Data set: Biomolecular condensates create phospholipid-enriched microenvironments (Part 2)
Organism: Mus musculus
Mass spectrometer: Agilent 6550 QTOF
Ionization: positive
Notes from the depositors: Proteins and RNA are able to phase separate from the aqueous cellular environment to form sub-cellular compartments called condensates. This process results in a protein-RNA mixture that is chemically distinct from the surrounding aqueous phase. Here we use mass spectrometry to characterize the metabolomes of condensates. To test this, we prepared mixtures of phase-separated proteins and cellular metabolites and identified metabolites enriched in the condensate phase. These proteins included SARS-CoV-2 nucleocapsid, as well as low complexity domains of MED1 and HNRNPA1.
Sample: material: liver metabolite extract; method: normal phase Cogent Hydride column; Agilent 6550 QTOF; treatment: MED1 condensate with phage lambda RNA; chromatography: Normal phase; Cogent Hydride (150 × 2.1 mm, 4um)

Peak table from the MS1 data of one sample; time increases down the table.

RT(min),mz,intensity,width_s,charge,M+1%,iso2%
9.16,631.1,2.9e4,12,-,-,-
9.16,407.2,1.4e4,5,-,-,-
9.18,744.6,3.4e4,9,1,48,-
9.18,746.6,2.5e4,9,-,-,-
9.18,324.1,1.8e4,8,-,-,-
9.18,286.1,1.3e4,7,-,-,-
9.21,299.3,1.5e4,12,-,-,-
9.21,297.3,1.2e4,11,-,-,-
9.22,148.1,3.9e4,8,-,-,-
9.22,227.2,1.9e4,11,-,-,-
9.22,255.2,1.9e4,39,-,-,-
9.22,285.2,1.8e4,15,-,-,-
9.22,746.6,1.6e4,5,-,-,-
9.22,313.3,1.6e4,12,-,-,-
9.22,271.2,1.4e4,9,-,-,-
9.24,272.1,3.3e4,6,-,-,-
9.26,402.3,2.2e4,5,-,-,-
9.26,213.2,1.6e4,16,-,-,-
9.26,217.1,1.2e4,8,-,-,-
9.28,360.2,3.1e4,5,-,-,-
9.28,388.3,2.6e4,10,-,-,-
9.28,418.3,1.7e4,7,-,-,-
9.29,346.2,3.0e4,9,-,-,-
9.29,430.3,2.9e4,9,-,-,-
9.29,376.2,2.8e4,10,-,-,-
9.29,430.4,2.4e4,7,-,-,-
9.29,706.5,2.2e4,6,-,-,-
9.29,416.3,2.2e4,9,-,-,-
9.29,344.2,2.2e4,8,-,-,-
9.29,388.3,2.1e4,8,-,-,-
9.29,330.2,2.0e4,8,-,-,-
9.29,444.3,1.9e4,7,-,-,-
9.29,145.1,1.9e4,18,-,-,-
9.29,404.3,1.9e4,7,-,-,-
9.29,374.3,1.8e4,7,-,-,-
9.29,332.2,1.7e4,7,-,-,-
9.29,432.3,1.7e4,7,-,-,-
9.29,432.3,1.7e4,6,-,-,-
9.29,458.3,1.7e4,5,-,-,-
9.29,372.3,1.7e4,8,-,-,-
9.29,400.3,1.6e4,4,-,-,-
9.29,488.4,1.6e4,6,-,-,-
9.29,458.4,1.6e4,6,-,-,-
9.29,446.3,1.4e4,7,-,-,-
9.29,446.3,1.4e4,4,-,-,-
9.29,210.1,1.3e4,4,-,-,-
9.31,391.3,3.3e4,26,-,-,-
9.31,532.3,3.1e4,12,-,-,-
9.31,374.3,2.7e4,10,-,-,-
9.31,416.3,2.5e4,9,-,-,-
9.31,402.3,2.4e4,8,-,-,-
9.31,402.3,2.3e4,7,-,-,-
9.31,196.1,2.1e4,7,-,-,-
9.31,386.3,2.1e4,7,-,-,-
9.31,358.3,2.0e4,7,-,-,-
9.31,372.3,2.0e4,7,-,-,-
9.31,390.2,2.0e4,8,-,-,-
9.31,444.4,2.0e4,8,-,-,-
9.31,386.3,1.9e4,8,-,-,-
9.31,414.3,1.9e4,7,-,-,-
9.31,400.3,1.8e4,6,-,-,-
9.31,414.4,1.7e4,5,-,-,-
9.31,740.5,1.7e4,7,-,-,-
9.31,418.3,1.6e4,6,-,-,-
9.31,188.1,1.5e4,8,-,-,-
9.31,428.3,1.4e4,5,-,-,-
9.31,404.3,1.4e4,4,-,-,-
9.32,360.2,3.1e4,7,-,-,-
9.32,174.1,3.1e4,11,-,-,-
9.32,647.1,1.8e4,5,-,-,-
9.32,285.2,1.7e4,5,-,-,-
9.34,358.1,1.9e4,8,-,-,-
9.34,342.0,1.6e4,22,-,-,-
9.41,703.0,1.8e4,4,-,-,-
9.42,190.1,3.2e4,22,-,-,-
9.42,206.1,2.5e4,6,-,-,-
9.42,285.2,1.8e4,4,-,-,-
9.44,643.1,1.7e4,8,-,-,-
9.46,354.1,2.7e4,6,-,-,-
9.46,227.2,2.1e4,6,-,-,-
9.47,299.3,1.9e4,19,-,-,-
9.47,701.0,1.8e4,6,-,-,-
9.47,271.2,1.7e4,12,-,-,-
9.47,269.2,1.6e4,51,-,-,-
9.49,241.2,2.7e4,46,-,-,-
9.49,283.3,1.6e4,13,-,-,-
9.49,297.3,1.6e4,16,-,-,-
9.51,227.2,2.4e4,9,-,-,-
9.51,654.3,1.7e4,14,-,-,-
9.52,255.2,2.5e4,22,-,-,-
9.52,227.2,2.1e4,16,-,-,-
9.52,313.3,2.0e4,19,-,-,-
9.52,297.3,1.7e4,15,-,-,-
9.54,268.1,3.1e4,10,-,-,-
9.54,251.0,2.9e4,29,-,-,-
9.54,415.2,1.6e4,8,-,-,-
9.56,269.2,2.5e4,45,-,-,-
9.56,173.1,2.0e4,51,-,-,-
9.56,61.0,1.9e4,16,-,-,-
9.57,333.1,2.1e4,5,-,-,-
9.57,285.2,2.1e4,10,-,-,-
9.57,262.1,1.8e4,8,-,-,-
9.57,210.1,1.7e4,7,-,-,-
9.57,271.2,1.7e4,7,-,-,-
9.57,387.0,1.6e4,9,-,-,-
9.59,177.1,3.6e4,28,-,-,-
9.59,121.1,2.6e4,32,-,-,-
9.59,222.1,2.4e4,22,-,-,-
9.59,233.1,1.5e4,7,-,-,-
9.61,317.1,3.9e4,89,-,-,-
9.61,176.1,3.1e4,43,-,-,-
9.61,183.1,2.5e4,4,-,-,-
9.61,279.1,2.3e4,5,-,-,-
9.62,134.1,3.0e4,6,-,-,-
9.62,342.0,1.9e4,6,-,-,-
9.71,146.1,2.9e4,16,-,-,-
9.72,656.1,2.9e4,11,-,-,-
9.77,322.1,3.8e4,5,-,-,-
9.79,179.0,3.9e4,6,-,-,-
9.80,313.1,3.0e4,5,-,-,-
9.84,813.7,2.9e4,9,-,-,-
9.87,386.1,3.8e4,14,-,-,-
9.87,89.1,2.8e4,9,-,-,-
9.89,210.1,3.0e4,5,-,-,-
9.89,317.1,2.4e4,8,-,-,-
9.90,259.1,3.4e4,4,-,-,-
9.94,318.3,2.1e4,5,-,-,-
9.95,641.1,2.5e4,4,-,-,-
10.00,106.0,3.6e4,6,-,-,-
10.00,203.1,3.1e4,6,-,-,-
10.00,176.1,2.7e4,5,-,-,-
10.12,340.1,2.6e4,5,-,-,-
10.15,131.1,3.8e4,12,-,-,-
10.17,176.1,2.7e4,7,-,-,-
10.18,59.1,2.9e4,8,-,-,-
10.18,224.1,2.3e4,7,-,-,-
10.20,262.2,3.0e4,9,-,-,-
10.22,306.1,2.8e4,8,-,-,-
10.25,173.1,3.1e4,13,-,-,-
10.28,351.2,3.0e4,9,-,-,-
10.37,161.1,2.5e4,11,-,-,-
10.47,542.3,3.5e4,6,-,-,-
10.50,385.1,3.7e4,11,-,-,-
10.53,333.1,2.7e4,4,-,-,-
10.56,159.1,3.9e4,15,-,-,-
10.56,131.1,2.7e4,9,-,-,-
10.56,351.2,2.7e4,15,-,-,-
10.56,325.0,2.2e4,4,-,-,-
10.56,321.1,2.1e4,6,-,-,-
10.58,173.1,2.8e4,14,-,-,-
10.58,550.4,2.5e4,4,-,-,-
10.60,222.1,3.2e4,9,-,-,-
10.60,249.1,2.6e4,9,-,-,-
10.63,446.3,3.1e4,5,-,-,-
10.65,624.3,3.7e4,5,-,-,-
10.66,494.3,2.5e4,5,-,-,-
10.93,242.3,3.5e4,5,-,-,-
10.98,161.1,3.2e4,18,-,-,-
11.16,130.2,3.8e4,6,-,-,-
11.18,482.4,3.3e4,5,-,-,-
11.19,153.1,3.7e4,9,-,-,-
11.19,173.0,3.1e4,4,-,-,-
11.24,268.2,2.7e4,4,-,-,-
11.28,222.1,3.7e4,27,-,-,-
11.28,191.1,3.4e4,6,-,-,-
11.29,426.0,2.6e4,4,-,-,-
11.34,159.1,3.6e4,23,-,-,-
11.36,173.1,3.1e4,27,-,-,-
11.38,145.1,3.9e4,9,-,-,-
11.41,570.4,2.3e4,6,-,-,-
11.43,265.0,2.4e4,4,-,-,-
11.46,302.2,2.2e4,4,-,-,-
11.51,238.2,1.9e4,7,-,-,-
11.52,224.1,2.9e4,15,-,-,-
11.52,369.1,1.9e4,4,-,-,-
11.52,101.1,1.7e4,4,-,-,-
11.54,672.2,3.8e4,6,-,-,-
11.54,252.2,1.8e4,6,-,-,-
11.56,166.1,3.8e4,6,-,-,-
11.56,196.1,3.5e4,10,-,-,-
11.56,307.6,3.0e4,9,-,-,-
11.56,254.2,2.4e4,7,-,-,-
11.56,224.2,2.2e4,9,-,-,-
11.57,232.1,2.9e4,5,-,-,-
11.57,155.1,2.0e4,4,-,-,-
11.57,169.1,1.9e4,6,-,-,-
11.59,202.1,2.1e4,4,-,-,-
11.59,153.1,2.1e4,6,-,-,-
11.62,260.2,3.7e4,6,-,-,-
11.62,592.4,2.4e4,6,-,-,-
11.64,720.1,3.5e4,7,-,-,-
11.64,192.2,2.7e4,4,-,-,-
11.64,508.2,2.3e4,4,-,-,-
11.74,225.1,3.9e4,4,-,-,-
11.77,198.2,3.9e4,16,-,-,-
11.77,353.2,3.4e4,83,-,-,-
11.77,739.2,1.8e4,5,-,-,-
11.77,681.2,1.6e4,6,-,-,-
11.79,188.1,1.5e4,4,-,-,-
11.81,155.2,1.7e4,4,-,-,-
